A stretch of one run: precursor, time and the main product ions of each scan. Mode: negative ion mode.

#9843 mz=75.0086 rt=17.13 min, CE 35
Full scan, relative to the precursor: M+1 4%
66.7889 27
75.0082 100

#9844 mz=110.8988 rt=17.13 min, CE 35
83.6903 100
84.0630 98

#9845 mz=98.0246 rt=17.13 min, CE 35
73.9533 100

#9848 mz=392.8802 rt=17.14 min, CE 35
59.0135 100
60.0613 19
79.9818 18
156.9903 23
261.9741 19
296.2411 23
322.3424 19

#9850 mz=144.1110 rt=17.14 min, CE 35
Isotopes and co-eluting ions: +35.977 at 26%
53.3085 92
59.0135 84
62.2861 78
78.0341 73
98.4435 91
103.8023 100
110.4319 88
111.8502 79
115.5286 85
140.5381 73

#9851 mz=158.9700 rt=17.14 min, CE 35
59.0135 100
60.0167 5
61.0178 4
69.9965 2

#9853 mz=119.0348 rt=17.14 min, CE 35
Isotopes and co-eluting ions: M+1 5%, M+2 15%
59.0135 100

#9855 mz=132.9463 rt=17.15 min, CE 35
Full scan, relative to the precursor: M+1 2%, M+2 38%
53.6560 14
59.0135 100
75.4318 14
94.5981 15
113.1489 15
130.7789 15

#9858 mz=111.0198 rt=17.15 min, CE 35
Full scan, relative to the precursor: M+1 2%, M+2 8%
52.8280 56
54.2368 54
55.1323 62
64.8306 55
65.9245 58
72.0638 52
87.5585 64
94.8010 60
111.0195 100

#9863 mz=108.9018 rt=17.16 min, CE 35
50.4385 89
56.9055 100
73.6955 86
80.5153 92
106.8398 91

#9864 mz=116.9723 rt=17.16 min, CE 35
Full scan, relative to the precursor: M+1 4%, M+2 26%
59.0133 100
75.0082 38
79.9499 27
92.8688 24

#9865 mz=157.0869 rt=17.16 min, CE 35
59.0135 100

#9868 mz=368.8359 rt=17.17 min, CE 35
55.9831 61
84.0853 73
128.9235 74
132.9454 100
139.8897 87
149.9974 75
155.9012 69
223.2013 74
262.7719 70
313.8696 71
314.0881 75
326.2121 75
349.3509 76

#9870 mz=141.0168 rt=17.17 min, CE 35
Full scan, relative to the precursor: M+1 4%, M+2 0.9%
59.0135 100

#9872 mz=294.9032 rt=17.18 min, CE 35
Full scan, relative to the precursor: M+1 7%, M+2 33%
59.0135 100
69.2396 10
70.7734 10
73.5778 9
123.1827 10
173.5537 25
174.1232 11
187.0096 12

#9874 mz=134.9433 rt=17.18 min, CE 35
59.0134 100
94.0908 44
124.1396 49

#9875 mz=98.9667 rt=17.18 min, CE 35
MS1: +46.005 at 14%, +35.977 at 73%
59.0135 36
60.9926 100
68.0276 20
81.0229 23
91.8924 21

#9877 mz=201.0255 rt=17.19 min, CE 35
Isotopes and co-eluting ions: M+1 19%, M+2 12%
52.9007 15
59.0135 100
107.8481 14
158.9739 14

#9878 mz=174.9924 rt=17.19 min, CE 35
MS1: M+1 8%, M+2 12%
59.0135 100
65.8491 21
67.7337 19
72.3446 21
80.2245 19
81.5595 22
83.3987 19
83.7702 19
86.4163 23
132.9812 30
135.9293 21
136.6274 21
141.4962 19

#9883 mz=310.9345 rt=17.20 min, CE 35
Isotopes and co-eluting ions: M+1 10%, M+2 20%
59.0133 100
61.9789 26
64.0458 24
78.0040 28
90.8670 24
121.9063 26

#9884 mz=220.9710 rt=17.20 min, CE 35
53.9799 38
54.9011 40
59.0134 100
118.0832 39
171.0833 46

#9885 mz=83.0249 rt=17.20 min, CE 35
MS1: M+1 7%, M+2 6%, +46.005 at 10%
58.6335 90
65.0142 81
66.5481 78
83.0245 100

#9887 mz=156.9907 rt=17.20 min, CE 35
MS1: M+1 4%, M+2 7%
59.0135 100

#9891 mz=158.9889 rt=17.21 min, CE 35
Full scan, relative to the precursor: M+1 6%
59.0135 100
61.0176 4

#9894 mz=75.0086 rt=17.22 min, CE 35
50.8030 36
50.8426 30
60.4306 33
69.0780 28
69.6297 26
75.0082 100

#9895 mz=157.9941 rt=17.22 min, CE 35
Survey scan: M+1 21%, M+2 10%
59.0135 100
60.0169 31
112.8758 2

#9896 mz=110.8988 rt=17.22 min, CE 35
60.8034 87
79.5094 89
91.4365 85
91.8290 88
93.6927 100

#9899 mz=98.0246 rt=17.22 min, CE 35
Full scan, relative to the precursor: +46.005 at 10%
50.0842 96
55.2202 93
55.5243 89
65.4123 100

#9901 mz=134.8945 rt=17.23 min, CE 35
55.5211 39
56.8349 53
59.0134 74
71.7772 42
75.6588 36
86.1310 37
90.5646 48
115.3821 47
134.8941 100

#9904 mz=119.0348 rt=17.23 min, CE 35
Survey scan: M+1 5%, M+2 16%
59.0135 100

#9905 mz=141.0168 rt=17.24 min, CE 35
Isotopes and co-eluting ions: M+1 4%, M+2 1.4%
59.0135 100

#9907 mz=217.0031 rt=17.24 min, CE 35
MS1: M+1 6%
50.8569 5
59.0135 100
174.6461 5
174.9920 22
206.0561 4

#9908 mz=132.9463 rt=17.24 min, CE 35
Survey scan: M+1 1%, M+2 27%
55.3089 13
56.5487 11
58.8176 11
59.0135 100
71.8734 12
75.8699 12
93.6066 12
97.5135 12
111.8653 12
124.5947 12
127.7712 12

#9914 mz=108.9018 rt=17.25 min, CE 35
51.0977 80
51.1596 77
53.7502 100
55.4854 82
62.4064 82
66.1906 82
82.3845 89
93.1717 83
98.5354 89

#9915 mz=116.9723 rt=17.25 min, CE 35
59.0134 100
73.0289 49
87.9401 46
88.0065 45
99.9251 85

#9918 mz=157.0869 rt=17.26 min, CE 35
59.0135 100

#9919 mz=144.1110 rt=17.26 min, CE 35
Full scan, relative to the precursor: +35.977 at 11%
52.8849 99
64.5837 100
71.6118 90
74.7491 82
92.2220 98
93.5385 89
134.5434 97

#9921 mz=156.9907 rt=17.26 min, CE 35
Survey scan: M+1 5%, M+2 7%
59.0135 100

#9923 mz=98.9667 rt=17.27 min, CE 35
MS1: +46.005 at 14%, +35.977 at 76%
53.1355 20
59.0134 21
60.9929 100
61.1273 19
63.4295 18
68.1690 17
70.6989 18

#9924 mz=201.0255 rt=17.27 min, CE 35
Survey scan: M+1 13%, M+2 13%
59.0135 100
92.9433 13
153.9136 13
163.8869 14

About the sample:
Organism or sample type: Vibrio cholerae
Mass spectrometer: Thermo Fusion Orbitrap
Method: hilic neg
Strain: N16961 background
Material: bacterial cells
Sample: factor: mutanat; sample source: Bacterial origin
Dataset: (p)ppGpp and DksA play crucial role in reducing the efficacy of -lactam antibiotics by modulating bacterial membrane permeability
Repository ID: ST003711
